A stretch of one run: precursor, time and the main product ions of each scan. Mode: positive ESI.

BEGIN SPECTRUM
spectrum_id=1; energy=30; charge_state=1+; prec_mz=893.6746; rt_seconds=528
# mz	I(rel)
184.0737	999
314.0607	269
507.1073	269
524.3281	316
670.8461	331
724.0957	281
END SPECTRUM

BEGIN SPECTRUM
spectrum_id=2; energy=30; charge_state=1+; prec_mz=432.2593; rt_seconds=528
# mz	I(rel)
88.1120	999
129.9518	822
END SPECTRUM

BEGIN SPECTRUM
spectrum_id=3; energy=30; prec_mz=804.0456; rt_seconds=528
# mz	I(rel)
86.0964	89
125.0000	33
146.9821	142
184.0732	999
185.0774	29
490.3358	23
524.3156	26
609.4924	23
619.4691	27
620.4723	124
631.4700	66
632.4750	55
744.4656	42
755.4568	26
END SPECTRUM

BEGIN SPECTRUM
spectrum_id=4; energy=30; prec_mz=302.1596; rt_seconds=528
# mz	I(rel)
61.7587	962
74.6511	846
76.0821	841
84.2562	824
89.5719	856
207.8311	919
270.7137	999
END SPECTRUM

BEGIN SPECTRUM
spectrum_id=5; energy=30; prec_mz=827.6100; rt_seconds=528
# mz	I(rel)
146.9816	726
184.0734	449
184.2319	43
185.0769	59
489.2367	44
493.0796	43
496.7281	42
524.3156	62
526.3250	59
623.4956	226
645.4847	999
769.4707	300
END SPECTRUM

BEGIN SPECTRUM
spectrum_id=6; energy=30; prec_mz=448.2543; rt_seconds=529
# mz	I(rel)
88.1119	999
160.0403	618
266.1454	689
277.0818	555
END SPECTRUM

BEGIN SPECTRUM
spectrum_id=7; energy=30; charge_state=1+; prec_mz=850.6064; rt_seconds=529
# mz	I(rel)
184.0732	999
792.5529	53
END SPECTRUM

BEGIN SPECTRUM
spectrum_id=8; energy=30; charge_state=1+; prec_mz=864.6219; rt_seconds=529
# mz	I(rel)
184.0523	53
184.0731	999
185.0756	27
461.2242	22
806.5749	67
END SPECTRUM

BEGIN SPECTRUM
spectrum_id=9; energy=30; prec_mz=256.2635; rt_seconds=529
# mz	I(rel)
56.3094	168
56.5373	151
57.4406	140
77.6630	130
84.5412	143
188.6214	145
250.2370	149
256.2634	999
END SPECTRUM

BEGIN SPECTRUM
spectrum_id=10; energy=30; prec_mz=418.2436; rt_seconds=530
# mz	I(rel)
74.6504	682
88.1118	999
100.4303	851
127.2802	875
145.6657	855
182.4902	855
226.8891	961
265.5573	727
324.2843	914
END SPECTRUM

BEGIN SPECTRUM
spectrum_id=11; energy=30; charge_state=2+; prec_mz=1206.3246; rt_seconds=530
# mz	I(rel)
184.0733	999
243.1082	68
490.3380	92
524.3152	228
526.3306	81
609.4914	92
631.4689	185
632.4755	126
755.4539	122
756.4714	97
792.5628	129
814.5393	175
815.5406	82
828.5541	83
END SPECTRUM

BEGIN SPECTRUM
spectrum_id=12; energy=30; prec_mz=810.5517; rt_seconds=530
# mz	I(rel)
86.0965	82
146.9831	47
184.0522	44
184.0731	999
185.0767	276
186.0776	255
187.0814	61
490.3294	38
524.3150	34
604.2726	21
631.4758	46
645.4772	42
725.5959	23
739.6464	24
END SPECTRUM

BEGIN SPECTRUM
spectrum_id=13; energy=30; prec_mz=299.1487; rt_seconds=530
# mz	I(rel)
59.7608	988
103.2253	837
114.0063	985
160.5336	985
174.2514	999
END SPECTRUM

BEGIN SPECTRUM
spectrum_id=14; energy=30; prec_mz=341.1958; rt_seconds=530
# mz	I(rel)
53.3560	966
58.5469	942
90.7825	999
306.0102	931
316.4866	921
END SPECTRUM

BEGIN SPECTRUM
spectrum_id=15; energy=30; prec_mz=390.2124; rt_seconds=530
# mz	I(rel)
77.9768	149
83.9181	159
149.0229	999
167.0335	255
END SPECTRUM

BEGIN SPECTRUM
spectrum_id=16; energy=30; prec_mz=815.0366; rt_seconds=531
# mz	I(rel)
86.0963	260
95.0853	28
146.9817	690
184.0733	81
325.2738	73
487.2239	43
609.4898	107
610.4894	45
631.4695	999
632.4733	464
755.4625	275
756.4653	149
END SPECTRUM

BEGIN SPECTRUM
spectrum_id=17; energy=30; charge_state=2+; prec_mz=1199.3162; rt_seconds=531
# mz	I(rel)
184.0730	999
185.0768	70
490.3253	69
524.3131	103
525.3185	48
631.4699	260
632.4750	141
755.4647	167
756.4668	93
792.5613	87
814.5303	219
815.5437	99
1347.6299	44
1848.4148	52
END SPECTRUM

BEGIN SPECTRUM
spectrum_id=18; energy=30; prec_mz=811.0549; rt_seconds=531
# mz	I(rel)
86.0965	131
120.8503	35
125.0001	39
146.9818	70
184.0731	999
185.0766	213
186.0779	174
187.0791	37
216.8957	31
379.9558	36
490.3287	56
524.3129	125
631.4730	80
END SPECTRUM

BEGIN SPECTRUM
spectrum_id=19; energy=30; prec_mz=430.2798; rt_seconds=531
# mz	I(rel)
88.1116	800
117.1055	731
354.2718	999
418.3128	795
END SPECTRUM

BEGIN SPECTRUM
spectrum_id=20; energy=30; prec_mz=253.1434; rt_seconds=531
# mz	I(rel)
52.9929	836
61.9300	885
141.8795	999
218.1905	860
END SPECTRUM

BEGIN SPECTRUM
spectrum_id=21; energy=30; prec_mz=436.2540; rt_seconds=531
# mz	I(rel)
52.1244	836
52.5370	965
56.5496	889
91.2675	999
146.9785	994
226.4216	938
260.2607	934
END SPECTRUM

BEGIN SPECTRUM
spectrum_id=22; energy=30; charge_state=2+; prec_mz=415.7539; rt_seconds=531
# mz	I(rel)
119.0855	592
164.9015	318
170.9153	357
182.4676	346
341.1792	999
490.3305	762
525.6817	348
END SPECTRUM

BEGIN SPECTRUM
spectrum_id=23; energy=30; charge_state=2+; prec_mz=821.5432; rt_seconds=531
# mz	I(rel)
184.0733	999
185.0768	336
186.0779	173
363.7578	77
491.3282	109
524.3140	236
631.4703	138
645.4926	99
END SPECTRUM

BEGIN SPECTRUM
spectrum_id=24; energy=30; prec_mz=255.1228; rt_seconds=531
# mz	I(rel)
50.4854	812
52.5148	935
52.6168	999
63.6820	837
69.3623	937
84.1396	837
111.4235	805
160.6636	847
END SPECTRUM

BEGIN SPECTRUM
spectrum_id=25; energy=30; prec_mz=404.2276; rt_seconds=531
# mz	I(rel)
52.5170	866
63.4148	758
87.7953	962
88.1123	821
90.3952	999
143.1700	771
283.1882	740
END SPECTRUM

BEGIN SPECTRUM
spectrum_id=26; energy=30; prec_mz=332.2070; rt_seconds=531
# mz	I(rel)
64.1675	831
77.1575	974
89.3709	851
152.1664	999
END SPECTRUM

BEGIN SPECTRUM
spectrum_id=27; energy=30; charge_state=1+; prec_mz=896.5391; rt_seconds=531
# mz	I(rel)
146.9822	405
184.0733	249
189.7696	186
374.4510	190
428.1761	199
631.4670	999
755.4656	685
814.5384	529
END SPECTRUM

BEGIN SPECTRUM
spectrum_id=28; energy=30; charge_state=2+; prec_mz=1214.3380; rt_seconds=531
# mz	I(rel)
184.0736	999
209.6189	293
328.6891	312
649.9546	350
981.7739	353
2226.0203	369
END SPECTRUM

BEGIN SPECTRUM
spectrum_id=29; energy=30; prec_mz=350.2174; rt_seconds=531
# mz	I(rel)
119.0090	886
178.0315	991
185.9584	999
223.2681	957
END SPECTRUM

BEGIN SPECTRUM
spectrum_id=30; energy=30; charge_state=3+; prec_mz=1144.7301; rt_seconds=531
# mz	I(rel)
285.1839	215
406.5402	185
614.9874	205
933.3198	189
958.6406	202
1144.7312	999
END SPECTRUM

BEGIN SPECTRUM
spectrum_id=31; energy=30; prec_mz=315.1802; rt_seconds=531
# mz	I(rel)
50.2897	861
81.3826	825
124.4303	999
160.8007	878
228.5971	939
269.8087	937
END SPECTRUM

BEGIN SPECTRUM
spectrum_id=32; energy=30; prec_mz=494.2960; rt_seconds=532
# mz	I(rel)
65.7338	809
70.7042	811
86.0639	744
139.0776	999
174.5037	824
END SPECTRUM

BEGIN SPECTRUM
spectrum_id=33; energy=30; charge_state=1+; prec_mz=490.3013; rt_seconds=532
# mz	I(rel)
123.9832	930
187.4634	968
279.5080	999
END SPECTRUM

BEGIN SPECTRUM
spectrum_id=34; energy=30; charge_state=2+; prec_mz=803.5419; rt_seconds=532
# mz	I(rel)
157.2737	28
184.0732	999
185.0770	37
490.3311	32
524.3174	58
620.4717	150
631.4668	247
632.4779	56
744.4611	63
755.4657	96
756.4594	52
792.5598	76
803.5452	43
814.5336	130
END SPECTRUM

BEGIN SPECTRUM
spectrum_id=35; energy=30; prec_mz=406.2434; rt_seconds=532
# mz	I(rel)
114.9627	999
115.6070	835
160.6005	746
END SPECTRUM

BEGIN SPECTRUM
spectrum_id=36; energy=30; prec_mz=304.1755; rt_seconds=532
# mz	I(rel)
77.1015	999
77.7272	859
86.2452	927
90.5815	977
100.3532	848
101.1424	917
END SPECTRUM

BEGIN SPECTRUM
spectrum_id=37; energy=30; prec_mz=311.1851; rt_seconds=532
# mz	I(rel)
121.6406	847
124.9262	872
164.6064	999
END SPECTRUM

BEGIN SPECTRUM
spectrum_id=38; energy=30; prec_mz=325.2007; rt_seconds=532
# mz	I(rel)
88.2557	996
116.7267	999
126.1541	971
133.5075	927
END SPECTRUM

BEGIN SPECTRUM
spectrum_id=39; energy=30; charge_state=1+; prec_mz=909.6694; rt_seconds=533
# mz	I(rel)
126.8373	31
143.8266	33
162.1060	31
184.0732	999
223.8466	39
300.0138	59
301.0131	107
377.1026	34
490.3281	59
524.3139	62
792.5583	86
853.4529	37
END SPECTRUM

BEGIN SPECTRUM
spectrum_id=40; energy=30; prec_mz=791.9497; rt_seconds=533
# mz	I(rel)
86.0963	29
184.0734	999
END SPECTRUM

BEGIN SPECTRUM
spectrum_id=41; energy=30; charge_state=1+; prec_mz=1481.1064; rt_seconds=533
# mz	I(rel)
184.0731	999
185.0756	22
792.5558	49
END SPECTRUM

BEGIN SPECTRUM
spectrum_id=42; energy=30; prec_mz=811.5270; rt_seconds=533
# mz	I(rel)
86.0963	311
144.8655	99
146.9812	101
153.1662	103
184.0734	999
185.0768	158
302.3548	111
341.1779	127
490.3314	256
524.3141	397
END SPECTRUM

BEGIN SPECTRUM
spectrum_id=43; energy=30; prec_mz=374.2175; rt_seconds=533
# mz	I(rel)
57.3224	822
104.9014	886
110.9716	764
148.6728	798
317.7522	999
END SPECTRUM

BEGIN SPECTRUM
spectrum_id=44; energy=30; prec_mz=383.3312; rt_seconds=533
# mz	I(rel)
57.1498	182
80.2552	188
94.1434	195
101.0707	195
312.7054	199
383.3302	999
END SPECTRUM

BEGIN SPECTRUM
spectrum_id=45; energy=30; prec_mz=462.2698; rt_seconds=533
# mz	I(rel)
66.9298	999
90.4930	783
119.5097	868
119.5526	803
END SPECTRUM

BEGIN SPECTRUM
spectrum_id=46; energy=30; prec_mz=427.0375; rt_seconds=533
# mz	I(rel)
91.0606	958
226.1630	892
293.0681	962
371.9849	999
END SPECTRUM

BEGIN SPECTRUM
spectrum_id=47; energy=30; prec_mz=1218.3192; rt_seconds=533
# mz	I(rel)
146.9819	406
160.2101	113
184.0735	999
490.3333	151
524.3200	190
631.4735	404
632.4685	175
645.4798	151
END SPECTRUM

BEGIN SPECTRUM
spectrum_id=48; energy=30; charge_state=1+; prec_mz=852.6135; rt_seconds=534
# mz	I(rel)
146.9815	450
166.8169	31
170.1193	26
184.0526	37
184.0730	776
185.0769	109
332.9812	25
361.2711	40
489.2409	43
548.8807	27
647.5069	60
669.4850	999
670.4907	98
793.4723	164
END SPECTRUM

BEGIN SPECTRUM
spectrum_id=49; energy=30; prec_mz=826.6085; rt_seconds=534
# mz	I(rel)
184.0731	999
278.1208	36
514.0348	40
708.3965	40
768.5566	45
END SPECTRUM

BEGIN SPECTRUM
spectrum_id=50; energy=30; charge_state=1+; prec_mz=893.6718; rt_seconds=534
# mz	I(rel)
172.7969	372
184.0739	999
185.3055	390
END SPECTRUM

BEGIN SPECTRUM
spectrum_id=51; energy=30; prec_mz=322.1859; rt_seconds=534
# mz	I(rel)
51.1096	953
51.7275	999
74.1290	854
75.2760	926
127.7452	974
199.3182	875
310.7953	945
END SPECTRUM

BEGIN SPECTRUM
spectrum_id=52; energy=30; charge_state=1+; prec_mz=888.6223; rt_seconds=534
# mz	I(rel)
184.0732	999
206.8099	70
269.9160	75
469.4778	71
END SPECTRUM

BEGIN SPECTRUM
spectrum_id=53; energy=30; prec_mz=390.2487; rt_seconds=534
# mz	I(rel)
71.0855	192
88.1124	161
115.8606	113
149.0231	999
167.0335	191
184.1447	127
224.0420	102
END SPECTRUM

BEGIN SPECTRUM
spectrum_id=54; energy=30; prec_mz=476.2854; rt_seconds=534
# mz	I(rel)
51.0678	843
111.0797	842
235.7578	942
448.5205	999
END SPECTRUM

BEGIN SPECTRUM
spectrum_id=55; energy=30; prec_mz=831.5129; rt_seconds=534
# mz	I(rel)
124.9995	25
184.0733	999
185.0765	98
END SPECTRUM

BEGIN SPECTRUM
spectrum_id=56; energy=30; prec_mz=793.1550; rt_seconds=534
# mz	I(rel)
86.0963	27
184.0734	999
185.0765	44
END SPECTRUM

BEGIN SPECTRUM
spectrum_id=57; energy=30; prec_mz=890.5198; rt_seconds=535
# mz	I(rel)
153.8394	160
184.0729	999
379.7743	175
393.7428	183
727.8087	195
END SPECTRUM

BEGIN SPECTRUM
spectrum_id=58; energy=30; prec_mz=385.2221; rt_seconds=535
# mz	I(rel)
78.8944	770
97.0649	882
109.0651	999
143.9192	833
150.8338	908
END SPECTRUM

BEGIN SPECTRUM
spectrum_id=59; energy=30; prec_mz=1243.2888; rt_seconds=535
# mz	I(rel)
168.1282	878
184.0732	999
296.2916	894
472.4347	952
523.6880	948
722.3882	933
1225.8126	982
END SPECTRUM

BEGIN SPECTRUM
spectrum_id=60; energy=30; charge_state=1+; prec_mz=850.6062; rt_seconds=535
# mz	I(rel)
184.0732	999
792.5516	56
END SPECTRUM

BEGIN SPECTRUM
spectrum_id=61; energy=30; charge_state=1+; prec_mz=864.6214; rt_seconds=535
# mz	I(rel)
120.9061	72
136.1747	76
184.0733	999
207.8151	86
363.1922	66
432.1300	67
END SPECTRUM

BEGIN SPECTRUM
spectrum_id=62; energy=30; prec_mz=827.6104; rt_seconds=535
# mz	I(rel)
94.9426	57
96.9547	48
112.0595	57
146.9817	247
184.0735	999
476.6866	61
515.1167	74
645.4891	265
769.4771	65
END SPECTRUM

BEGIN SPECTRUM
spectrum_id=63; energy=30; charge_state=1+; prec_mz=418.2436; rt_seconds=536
# mz	I(rel)
88.1118	901
101.9329	722
107.0938	825
123.0808	999
318.0914	786
346.3406	765
END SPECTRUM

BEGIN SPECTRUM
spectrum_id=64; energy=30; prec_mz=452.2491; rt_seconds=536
# mz	I(rel)
101.8668	781
133.0856	999
323.8181	814
432.4200	885
END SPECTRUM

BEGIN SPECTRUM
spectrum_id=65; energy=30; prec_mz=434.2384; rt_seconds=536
# mz	I(rel)
63.2713	758
88.1121	999
95.6099	775
99.6212	699
105.9870	815
END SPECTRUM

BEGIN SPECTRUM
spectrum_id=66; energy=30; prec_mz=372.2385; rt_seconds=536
# mz	I(rel)
62.6208	624
75.6719	597
88.1122	999
122.9051	600
223.5884	571
252.0207	550
257.5943	555
END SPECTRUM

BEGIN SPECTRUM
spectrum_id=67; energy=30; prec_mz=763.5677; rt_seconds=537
# mz	I(rel)
95.0853	256
146.9820	314
155.1489	176
182.9265	170
184.0731	334
337.2741	363
338.2765	327
473.1272	221
525.2112	184
581.4542	380
622.4926	999
756.6041	192
END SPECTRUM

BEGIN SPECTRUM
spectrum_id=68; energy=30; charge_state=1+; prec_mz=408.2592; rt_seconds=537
# mz	I(rel)
62.0974	845
82.1573	857
98.7809	999
END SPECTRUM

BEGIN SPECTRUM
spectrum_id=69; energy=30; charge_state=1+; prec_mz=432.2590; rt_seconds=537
# mz	I(rel)
62.5649	322
67.6249	302
88.1119	999
91.9104	257
103.4235	277
200.4639	316
END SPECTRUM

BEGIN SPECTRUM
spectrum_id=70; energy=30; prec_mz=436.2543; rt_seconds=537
# mz	I(rel)
52.7922	285
71.0855	291
136.4647	233
143.5016	263
149.0232	999
150.7670	229
175.6860	243
384.9721	224
END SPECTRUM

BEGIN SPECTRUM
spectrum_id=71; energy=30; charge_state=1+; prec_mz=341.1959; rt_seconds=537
# mz	I(rel)
65.4946	954
82.4720	961
169.0877	968
213.7178	999
END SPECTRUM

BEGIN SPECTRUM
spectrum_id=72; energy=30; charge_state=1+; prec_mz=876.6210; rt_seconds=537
# mz	I(rel)
184.0733	999
194.0964	74
202.0751	85
230.8313	69
298.3419	78
759.8398	72
862.4682	71
END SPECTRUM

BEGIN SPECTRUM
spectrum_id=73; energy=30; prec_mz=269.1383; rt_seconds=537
# mz	I(rel)
60.4317	864
66.6980	828
67.8178	782
79.0046	999
104.9925	828
170.4608	798
184.3987	910
END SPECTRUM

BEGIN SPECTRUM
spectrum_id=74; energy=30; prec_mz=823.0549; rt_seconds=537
# mz	I(rel)
86.0966	136
146.9817	105
180.0998	94
184.0731	999
185.0768	252
186.0788	124
301.8217	124
305.8326	108
373.2336	105
473.8460	116
593.0906	114
800.4885	116
END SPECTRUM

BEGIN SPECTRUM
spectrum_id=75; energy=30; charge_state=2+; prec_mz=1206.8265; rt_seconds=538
# mz	I(rel)
167.2293	810
184.0738	999
END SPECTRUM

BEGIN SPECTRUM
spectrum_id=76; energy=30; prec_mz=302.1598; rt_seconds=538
# mz	I(rel)
141.7738	899
183.8332	999
221.4096	856
END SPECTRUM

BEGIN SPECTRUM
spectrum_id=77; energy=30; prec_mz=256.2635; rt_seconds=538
# mz	I(rel)
74.2743	181
109.1009	170
256.2628	999
END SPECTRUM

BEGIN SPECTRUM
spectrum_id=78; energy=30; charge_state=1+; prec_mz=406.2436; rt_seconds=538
# mz	I(rel)
67.8345	724
84.6094	839
109.2595	911
118.3305	771
130.7804	999
248.6856	845
END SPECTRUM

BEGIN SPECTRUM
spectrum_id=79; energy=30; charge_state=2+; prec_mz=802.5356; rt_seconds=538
# mz	I(rel)
152.7087	55
156.2815	55
184.0735	912
198.8020	59
214.2363	54
493.9342	58
597.4873	133
619.4703	999
668.4315	74
743.4590	422
799.5189	49
802.5309	279
1022.8471	63
1557.9974	63
END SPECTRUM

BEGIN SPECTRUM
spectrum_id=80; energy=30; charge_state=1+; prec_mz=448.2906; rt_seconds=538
# mz	I(rel)
72.0917	369
88.1121	999
99.0442	487
262.1205	325
END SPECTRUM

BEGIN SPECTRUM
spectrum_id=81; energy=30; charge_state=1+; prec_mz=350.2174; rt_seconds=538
# mz	I(rel)
100.0126	732
121.8342	802
274.3068	999
297.7235	733
344.6887	744
END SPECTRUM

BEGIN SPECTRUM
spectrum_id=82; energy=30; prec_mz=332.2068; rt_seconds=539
# mz	I(rel)
88.1120	999
133.6017	753
169.0865	987
173.7699	711
END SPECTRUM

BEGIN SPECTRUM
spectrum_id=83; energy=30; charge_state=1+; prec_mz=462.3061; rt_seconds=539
# mz	I(rel)
97.0647	999
249.8396	868
315.3604	788
321.9579	739
END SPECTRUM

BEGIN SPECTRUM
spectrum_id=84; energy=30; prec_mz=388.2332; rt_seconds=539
# mz	I(rel)
51.1477	246
72.5661	240
80.3107	296
88.1120	999
152.6892	233
271.4042	223
END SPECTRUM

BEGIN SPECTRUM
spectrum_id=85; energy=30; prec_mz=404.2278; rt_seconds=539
# mz	I(rel)
88.1118	999
99.0443	366
184.9770	321
288.9233	317
END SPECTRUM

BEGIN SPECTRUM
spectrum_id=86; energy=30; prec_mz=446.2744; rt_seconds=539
# mz	I(rel)
54.0585	352
82.3468	440
88.1120	999
102.1279	531
112.8102	452
131.2588	409
END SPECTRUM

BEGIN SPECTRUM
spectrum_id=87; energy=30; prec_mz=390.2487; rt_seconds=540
# mz	I(rel)
71.0853	141
88.1117	146
149.0231	999
167.0334	152
END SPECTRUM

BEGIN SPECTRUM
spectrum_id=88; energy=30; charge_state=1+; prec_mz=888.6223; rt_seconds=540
# mz	I(rel)
112.8463	143
161.1215	145
184.0734	999
224.1076	140
761.1191	149
873.5204	136
END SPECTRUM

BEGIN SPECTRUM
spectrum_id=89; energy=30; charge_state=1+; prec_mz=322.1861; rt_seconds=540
# mz	I(rel)
95.9507	815
113.0596	821
125.0519	743
143.9553	762
242.1010	999
END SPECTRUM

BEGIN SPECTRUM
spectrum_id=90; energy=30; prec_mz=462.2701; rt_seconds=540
# mz	I(rel)
88.1118	999
98.1224	450
102.0807	490
102.1278	694
127.9227	439
196.1015	456
END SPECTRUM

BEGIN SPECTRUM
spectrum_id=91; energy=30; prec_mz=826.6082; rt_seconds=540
# mz	I(rel)
184.0731	999
217.9229	33
498.3658	40
611.4958	43
643.4671	47
768.5722	51
END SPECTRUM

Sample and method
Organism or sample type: Caenorhabditis elegans
Mass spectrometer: Thermo Orbitrap ID-X Tribrid
Study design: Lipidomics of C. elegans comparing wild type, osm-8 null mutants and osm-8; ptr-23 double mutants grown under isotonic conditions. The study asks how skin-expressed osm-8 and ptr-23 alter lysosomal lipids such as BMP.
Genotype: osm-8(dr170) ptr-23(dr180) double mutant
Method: positive mode lipidomics, C18
Material: whole worms (day 1 adults)
Medium: NGM plates with OP50, 51 mM NaCl
Time: day 1 adult
Project: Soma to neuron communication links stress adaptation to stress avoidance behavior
